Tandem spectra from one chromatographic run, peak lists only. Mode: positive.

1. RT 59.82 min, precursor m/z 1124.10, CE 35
358.52  1.00 | 570.07  0.31

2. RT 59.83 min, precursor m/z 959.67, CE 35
804.86  1.00

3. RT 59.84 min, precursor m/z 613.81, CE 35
598.73  1.00 | 415.31  0.98
402.86  0.45 | 380.84  0.42
385.39  0.32

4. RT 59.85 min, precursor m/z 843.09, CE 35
784.97  1.00 | 532.88  0.78
496.74  0.67 | 226.69  0.64
775.84  0.44

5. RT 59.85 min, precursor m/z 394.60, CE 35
377.07  1.00 | 376.29  0.73
271.54  0.64 | 336.23  0.33
377.70  0.22 | 123.05  0.19
219.05  0.19 | 354.01  0.17
349.35  0.17 | 237.17  0.15
326.66  0.14 | 300.41  0.14
258.92  0.13 | 321.19  0.13
151.09  0.12 | 318.08  0.12
337.17  0.11 | 169.08  0.09
221.06  0.08 | 231.24  0.07
254.97  0.07 | 362.51  0.07
359.46  0.07 | 148.82  0.06
327.43  0.05

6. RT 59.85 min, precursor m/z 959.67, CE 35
519.46  1.00 | 417.52  0.42
306.64  0.11

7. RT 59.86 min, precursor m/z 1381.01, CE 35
911.31  1.00

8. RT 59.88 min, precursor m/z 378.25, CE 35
361.21  1.00 | 360.33  0.69
342.98  0.41 | 144.79  0.23
126.90  0.22 | 290.90  0.21
221.50  0.20 | 169.30  0.19
165.13  0.17 | 233.20  0.15
137.04  0.12 | 309.29  0.11
122.79  0.10 | 191.21  0.09
336.82  0.08 | 319.12  0.07
203.09  0.06 | 180.99  0.06
325.26  0.06 | 304.55  0.06
260.38  0.05 | 138.81  0.05
327.25  0.05

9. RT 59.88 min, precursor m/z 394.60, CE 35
377.28  1.00 | 334.49  0.48
274.01  0.40 | 376.18  0.29
236.94  0.27 | 365.26  0.23
309.35  0.21 | 355.24  0.18
208.29  0.17 | 359.29  0.14
155.30  0.11 | 348.26  0.09
261.17  0.07

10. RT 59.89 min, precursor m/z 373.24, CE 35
355.21  1.00 | 331.97  0.43
295.77  0.23 | 324.44  0.20
365.11  0.19 | 265.30  0.18
325.78  0.16 | 355.88  0.15
292.23  0.15 | 327.13  0.13
284.56  0.12 | 281.38  0.11
280.56  0.10 | 287.18  0.09
337.35  0.07 | 156.88  0.07

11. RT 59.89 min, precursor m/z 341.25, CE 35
323.26  1.00 | 209.19  0.08
298.98  0.08 | 283.26  0.07
132.89  0.06 | 197.12  0.05
236.23  0.05 | 247.33  0.04

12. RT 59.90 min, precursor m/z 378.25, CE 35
361.12  1.00 | 360.21  0.88
172.64  0.40 | 333.12  0.32
343.00  0.31 | 329.17  0.31
141.17  0.28 | 112.89  0.25
153.03  0.23 | 139.01  0.23
199.81  0.20 | 342.38  0.20
127.05  0.19 | 189.44  0.19
251.39  0.18 | 176.98  0.17
336.75  0.14 | 215.51  0.11
319.86  0.10 | 125.04  0.10
288.90  0.09 | 349.42  0.08
305.06  0.08 | 201.10  0.08
137.11  0.07 | 295.23  0.07
123.00  0.07 | 183.31  0.07

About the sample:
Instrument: LTQ-FT (Thermo Fisher Scientific)
Sample: blank injection
Project: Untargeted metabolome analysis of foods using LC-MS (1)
